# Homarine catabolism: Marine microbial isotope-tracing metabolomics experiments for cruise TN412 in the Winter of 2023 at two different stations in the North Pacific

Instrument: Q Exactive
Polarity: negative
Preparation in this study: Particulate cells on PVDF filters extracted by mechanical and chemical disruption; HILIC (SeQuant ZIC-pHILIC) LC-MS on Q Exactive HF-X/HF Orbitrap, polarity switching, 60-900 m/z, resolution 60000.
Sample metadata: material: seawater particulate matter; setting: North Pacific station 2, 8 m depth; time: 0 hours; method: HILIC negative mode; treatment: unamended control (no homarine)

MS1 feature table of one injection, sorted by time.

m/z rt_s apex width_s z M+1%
142.962 1072 4.0e4 17 - -
176.082 1073 5.4e4 18 - -
116.034 1073 4.2e4 10 - -
133.040 1074 1.6e5 54 - -
132.019 1074 7.6e4 35 - -
137.054 1074 5.9e4 18 - -
71.013 1074 5.4e4 51 - -
176.046 1074 5.3e4 36 - -
85.040 1074 4.4e4 35 - -
203.928 1075 5.3e4 34 - -
61.005 1076 6.8e4 23 - -
100.003 1076 5.1e4 6 - -
115.014 1076 5.1e4 17 - -
112.050 1076 4.3e4 8 - -
97.003 1076 4.2e4 26 - -
128.034 1076 4.1e4 25 - -
61.017 1078 2.8e5 7 - -
112.985 1079 4.2e4 54 - -
232.924 1080 5.3e4 7 - -
171.138 1080 4.7e4 70 - -
146.024 1080 4.1e4 7 - -
256.891 1081 4.9e4 42 - -
112.936 1082 2.4e5 13 - -
61.036 1082 5.3e4 38 - -
286.889 1083 5.4e4 42 - -
245.914 1083 4.4e4 10 - -
176.057 1083 4.1e4 47 - -
164.065 1084 4.3e4 29 - -
107.037 1084 5.1e4 21 - -
150.959 1084 4.6e4 55 - -
162.030 1085 4.7e4 48 - -
237.124 1085 4.5e4 17 - -
156.942 1086 2.1e5 143 - -
173.977 1086 4.6e4 57 - -
262.908 1087 4.4e4 22 - -
76.987 1089 2.2e5 4 - -
174.067 1089 1.2e5 36 - -
117.020 1089 9.2e4 6 - -
84.044 1089 6.4e4 36 - -
199.062 1089 5.0e4 10 - -
123.030 1089 4.4e4 8 - -
61.001 1091 2.4e5 8 - -
61.027 1091 6.5e4 13 - -
147.056 1092 4.1e4 10 - -
232.084 1092 4.1e4 15 - -
185.083 1093 7.7e4 8 - -
109.941 1093 6.4e4 18 - -
73.016 1093 4.8e4 70 - -
135.019 1093 4.2e4 51 - -
96.976 1093 4.0e4 63 - -
137.940 1096 1.4e5 58 - -
61.027 1096 6.6e4 20 - -
135.944 1097 3.6e5 65 - -
210.059 1097 1.2e5 20 - -
68.024 1097 4.7e4 9 - -
101.035 1097 4.0e4 19 - -
154.061 1098 5.9e4 19 - -
289.897 1099 5.4e4 43 - -
314.881 1100 5.5e4 54 - -
93.045 1101 4.2e4 22 - -
141.001 1102 9.1e4 96 - -
112.998 1102 5.4e4 35 - -
118.941 1102 5.2e4 18 - -
72.992 1103 4.2e4 25 - -
228.932 1104 6.4e4 19 - -
71.013 1104 4.4e4 21 - -
212.132 1105 4.3e4 38 - -
213.074 1106 1.6e5 10 - -
214.081 1106 1.5e5 227 - -
245.914 1106 4.9e4 34 - -
238.949 1107 9.9e4 157 - -
253.903 1107 7.2e4 38 - -
80.916 1107 6.1e4 53 - -
247.912 1107 4.7e4 18 - -
256.947 1107 4.7e4 42 - -
306.885 1110 4.8e4 11 - -
184.937 1111 6.7e4 62 - -
215.010 1111 6.1e4 21 - -
338.896 1112 5.4e4 36 - -
107.037 1112 4.7e4 13 - -
203.928 1113 5.5e4 23 - -
265.910 1114 5.7e4 21 - -
319.875 1114 4.5e4 22 - -
154.061 1115 4.8e4 11 - -
339.871 1115 4.8e4 22 - -
262.908 1115 4.3e4 12 - -
142.962 1115 4.1e4 50 - -
61.017 1116 2.6e5 8 - -
176.046 1116 4.5e4 7 - -
322.919 1116 4.1e4 17 - -
151.039 1116 4.1e4 28 - -
100.003 1116 4.0e4 35 - -
61.027 1117 5.5e4 14 - -
145.097 1117 5.1e4 25 - -
148.961 1118 2.3e5 181 - -
180.958 1118 2.0e5 186 1 13
98.966 1118 4.6e4 57 - -
61.004 1120 5.0e4 18 - -
100.985 1122 1.5e5 23 - -
146.054 1122 4.5e4 14 - -
256.911 1123 7.7e4 36 - -
143.035 1123 4.2e4 20 - -
150.959 1125 4.7e4 32 - -
61.036 1126 6.4e4 53 - -
315.884 1127 4.9e4 36 - -
61.017 1129 3.7e5 9 - -
172.976 1130 1.2e5 87 - -
117.020 1130 5.3e4 7 - -
141.066 1131 4.4e4 33 - -
61.004 1133 5.6e4 15 - -
266.909 1134 4.1e4 7 - -
211.912 1135 5.5e4 21 - -
236.915 1135 5.2e4 46 - -
244.904 1136 4.8e4 16 - -
135.019 1136 4.6e4 51 - -
149.962 1136 4.3e4 77 - -
93.028 1137 4.5e4 27 - -
176.057 1138 4.8e4 35 - -
61.017 1139 2.4e5 4 - -
76.987 1144 9.8e4 11 - -
162.030 1144 4.3e4 31 - -
137.035 1145 1.4e5 35 - -
110.043 1145 1.1e5 20 - -
117.020 1145 7.1e4 24 - -
76.003 1145 6.2e4 19 - -
169.051 1145 6.1e4 52 - -
146.054 1145 6.0e4 17 - -
282.856 1145 5.9e4 11 - -
149.054 1145 4.7e4 12 - -
241.888 1145 4.5e4 8 - -
180.077 1145 4.1e4 30 - -
158.925 1146 4.6e5 12 - -
260.874 1146 1.6e5 9 - -
138.931 1146 1.0e5 11 - -
171.138 1146 4.4e4 42 - -
66.009 1147 4.6e5 18 - -
82.029 1147 4.5e5 42 - -
108.019 1147 2.8e5 20 - -
61.001 1147 2.6e5 7 - -
78.958 1147 1.7e5 13 - -
111.019 1147 1.7e5 25 - -
94.029 1147 1.3e5 26 - -
84.019 1147 1.2e5 18 - -
300.854 1147 1.1e5 11 - -
173.083 1147 1.1e5 20 - -
200.057 1147 5.1e4 34 - -
122.071 1147 4.8e4 78 - -
112.051 1147 4.7e4 15 - -
97.003 1147 4.6e4 16 - -
84.044 1147 4.5e4 6 - -
212.017 1147 4.5e4 134 - -
101.035 1147 4.4e4 92 - -
85.040 1147 4.4e4 27 - -
107.024 1148 2.9e5 39 - -
146.035 1148 1.1e5 36 - -
152.046 1148 1.1e5 23 - -
150.030 1148 1.0e5 18 - -
204.089 1148 5.6e4 72 - -
158.035 1148 5.3e4 16 - -
149.035 1148 4.7e4 33 - -
316.832 1148 4.2e4 7 - -
73.016 1148 4.0e4 37 - -
119.024 1149 1.8e5 31 - -
208.902 1149 8.4e4 10 - -
260.861 1149 8.2e4 11 - -
61.027 1149 7.2e4 35 - -
146.920 1149 5.8e4 11 - -
147.056 1149 5.4e4 14 - -
243.100 1149 4.7e4 9 - -
278.872 1149 4.7e4 10 - -
196.062 1149 4.5e4 46 - -
137.054 1149 4.5e4 32 - -
80.916 1149 4.3e4 56 - -
199.062 1149 4.2e4 37 - -
226.074 1149 4.1e4 10 - -
165.041 1150 4.9e4 20 - -
123.030 1151 4.5e4 33 - -
219.088 1152 5.1e4 8 - -
176.082 1152 5.1e4 21 - -
93.045 1152 4.2e4 7 - -
199.073 1155 4.2e4 36 - -
245.914 1156 4.3e4 12 - -
61.001 1158 1.6e5 5 - -
148.062 1158 4.6e4 13 - -
256.911 1161 7.1e4 14 - -
173.104 1162 1.0e5 25 - -
61.017 1166 2.6e5 6 - -
115.075 1166 1.8e5 11 - -
149.962 1166 5.8e4 22 - -
289.897 1166 4.4e4 10 - -
61.017 1167 4.4e5 8 - -
61.027 1168 6.4e4 15 - -
236.915 1169 5.6e4 24 - -
61.002 1170 2.0e5 7 - -
256.947 1170 4.7e4 32 - -
211.912 1171 5.1e4 19 - -
248.922 1171 4.0e4 8 - -
262.908 1172 4.5e4 32 - -
203.928 1173 6.3e4 21 - -
97.003 1173 5.2e4 7 - -
164.939 1173 4.1e4 100 - -
117.020 1175 8.9e4 7 - -
176.046 1175 5.7e4 22 - -
243.100 1178 4.3e4 30 - -
245.914 1178 4.1e4 11 - -
76.003 1179 7.8e4 19 - -
61.027 1179 6.2e4 9 - -
188.939 1179 5.1e4 7 - -
211.917 1179 4.2e4 13 - -
61.017 1180 4.0e5 8 - -
61.001 1181 3.8e5 14 - -
101.060 1181 1.0e5 70 - -
214.933 1181 9.1e4 89 - -
191.057 1181 7.6e4 19 - -
100.003 1181 6.2e4 24 - -
176.057 1181 5.4e4 13 - -
177.041 1181 5.1e4 21 - -
174.940 1181 5.1e4 17 - -
84.044 1181 4.6e4 9 - -
180.077 1181 4.5e4 18 - -
116.034 1183 4.2e4 12 - -
94.004 1184 8.6e4 34 - -
241.084 1184 5.9e4 12 - -
115.014 1184 5.0e4 27 - -
346.877 1185 5.6e4 33 - -
338.896 1186 6.6e4 52 - -
72.992 1186 5.2e4 17 - -
172.051 1186 4.2e4 7 - -
160.051 1187 1.9e5 39 - -
172.062 1187 1.6e5 37 - -
76.987 1187 1.2e5 17 - -
147.030 1187 1.1e5 7 - -
123.019 1187 1.0e5 30 - -
158.035 1187 7.8e4 29 - -
191.093 1187 7.4e4 15 - -
184.062 1187 7.2e4 19 - -
147.056 1187 6.9e4 24 - -
176.082 1187 6.4e4 7 - -
200.057 1187 6.4e4 28 - -
196.062 1187 5.6e4 46 - -
162.078 1187 5.2e4 50 - -
148.062 1187 5.1e4 31 - -
97.003 1187 5.1e4 7 - -
203.057 1187 4.9e4 36 - -
137.054 1187 4.7e4 23 - -
119.035 1187 4.4e4 33 - -
237.089 1187 4.2e4 8 - -
162.030 1187 4.1e4 22 - -
164.065 1187 4.0e4 35 - -
143.035 1188 5.8e4 31 - -
155.036 1188 4.8e4 14 - -
93.018 1188 4.3e4 7 - -
217.073 1188 4.2e4 16 - -
121.051 1188 4.6e5 35 - -
161.046 1188 1.6e5 27 - -
133.040 1188 1.5e5 26 - -
120.019 1188 1.0e5 18 - -
137.046 1188 7.8e4 9 - -
126.030 1188 7.8e4 12 - -
203.093 1188 6.5e4 41 - -
73.016 1188 6.0e4 37 - -
318.858 1188 5.3e4 13 - -
159.030 1188 5.3e4 16 - -
176.057 1188 5.0e4 21 - -
230.105 1188 4.6e4 28 - -
71.013 1188 4.4e4 41 - -
119.043 1188 4.1e4 11 - -
61.017 1189 3.8e5 5 - -
61.027 1189 7.4e4 20 - -
225.089 1189 5.6e4 39 - -
211.912 1189 5.3e4 8 - -
93.019 1189 4.6e4 14 - -
92.049 1190 1.1e5 56 - -
212.236 1190 4.9e4 21 - -
158.925 1190 4.6e4 12 - -
112.998 1190 4.2e4 27 - -
141.001 1191 1.1e5 69 - -
283.630 1191 4.2e4 53 - -
171.138 1192 4.4e4 31 - -
283.638 1192 4.3e4 452 - -
198.956 1193 6.1e4 29 - -
76.987 1196 2.7e5 4 - -
108.019 1196 2.6e5 27 - -
96.008 1196 1.1e5 34 - -
146.024 1196 4.1e4 16 - -
85.040 1197 4.1e4 10 - -
188.954 1198 9.9e4 266 - -
212.017 1198 4.7e4 37 - -
99.055 1198 4.7e4 28 - -
210.059 1199 8.2e4 24 - -
167.057 1199 4.9e4 28 - -
149.035 1200 4.3e4 14 - -
61.036 1202 7.3e4 56 - -
214.081 1202 1.3e5 7 - -
61.004 1202 5.2e4 32 - -
211.917 1202 5.1e4 14 - -
92.024 1203 4.7e5 7 - -
237.124 1203 4.2e4 15 - -
212.132 1204 4.4e4 32 - -
286.889 1205 6.1e4 71 - -
280.906 1206 1.0e5 194 - -
211.912 1206 5.5e4 16 - -
339.871 1206 4.6e4 13 - -
272.924 1208 8.8e4 47 - -
262.908 1208 4.3e4 16 - -
61.017 1211 2.6e5 17 - -
315.884 1214 5.0e4 45 - -
212.132 1214 4.5e4 46 - -
102.055 1215 6.0e4 42 - -
174.974 1215 4.2e4 67 - -
61.001 1215 2.7e5 7 - -
87.019 1216 4.8e4 15 - -
348.870 1217 4.2e4 8 - -
265.910 1219 6.2e4 27 - -
150.959 1219 4.4e4 65 - -
295.887 1220 4.1e4 11 - -
256.891 1222 5.1e4 33 - -
256.947 1222 4.9e4 98 - -
173.977 1222 4.6e4 64 - -
182.955 1222 4.1e4 30 - -
211.912 1223 4.9e4 11 - -
262.908 1223 4.6e4 11 - -
304.921 1224 5.1e4 58 - -
111.019 1225 1.3e5 23 - -
167.057 1225 5.1e4 22 - -
196.062 1225 4.1e4 22 - -
61.002 1226 2.4e5 8 - -
133.040 1229 1.4e5 20 - -
149.962 1229 4.2e4 38 - -
78.918 1229 4.1e4 37 - -
137.035 1230 1.5e5 33 - -
107.037 1230 5.8e4 7 - -
141.066 1230 4.7e4 22 - -
146.024 1230 4.0e4 52 - -
61.004 1231 5.4e4 17 - -
232.084 1232 4.5e4 13 - -
61.027 1233 7.1e4 18 - -
230.105 1236 4.7e4 21 - -
146.035 1237 1.2e5 21 - -
190.062 1237 5.4e4 18 - -
155.036 1237 4.2e4 14 - -
61.017 1238 1.7e5 14 - -
213.074 1238 1.4e5 9 - -
61.001 1240 3.6e5 81 - -
245.914 1240 5.8e4 39 - -
112.998 1240 4.2e4 19 - -
164.057 1241 5.1e4 12 - -
168.041 1241 4.5e4 35 - -
118.004 1241 4.2e4 12 - -
185.046 1241 4.1e4 4 - -
137.046 1242 8.2e4 21 - -
144.019 1242 4.4e4 20 - -
61.001 1243 2.5e5 5 - -
116.034 1243 4.4e4 22 - -
211.917 1243 4.3e4 12 - -
96.008 1245 1.3e5 27 - -
94.004 1245 9.9e4 16 - -
180.077 1245 6.5e4 16 - -
135.944 1245 3.3e5 71 - -
109.941 1245 9.0e4 26 - -
61.004 1247 5.2e4 13 - -
226.073 1247 4.3e4 31 - -
61.027 1249 4.9e4 10 - -
255.100 1250 5.0e4 5 - -
107.037 1250 4.7e4 6 - -
164.065 1250 4.3e4 24 - -
213.074 1253 1.4e5 7 - -
61.017 1255 2.2e5 6 - -
211.912 1255 4.8e4 5 - -
61.017 1256 3.7e5 7 - -
121.059 1256 5.1e4 36 - -
212.235 1256 4.7e4 7 - -
143.035 1258 5.8e4 42 - -
155.045 1258 5.5e4 38 - -
122.071 1258 5.2e4 42 - -
218.068 1258 4.6e4 29 - -
101.034 1258 4.4e4 49 - -
171.138 1258 4.2e4 40 - -
118.040 1259 3.6e5 47 - -
202.073 1259 1.4e5 43 - -
146.035 1259 1.4e5 38 - -
146.071 1259 1.4e5 20 - -
133.059 1259 8.3e4 21 - -
107.037 1259 6.6e4 5 - -
196.062 1259 6.4e4 42 - -
147.056 1259 5.1e4 44 - -
165.041 1259 4.8e4 16 - -
172.070 1259 4.1e4 13 - -
138.030 1259 1.2e5 61 - -
174.078 1259 7.3e4 17 - -
94.040 1259 6.8e4 30 - -
176.057 1259 5.8e4 11 - -
199.062 1259 5.6e4 26 - -
229.084 1259 5.1e4 26 - -
135.055 1260 1.4e5 72 - -
184.062 1260 8.7e4 38 - -
169.051 1260 5.5e4 56 - -
112.051 1260 4.9e4 34 - -
115.050 1260 4.5e4 14 - -
212.132 1260 4.3e4 30 - -
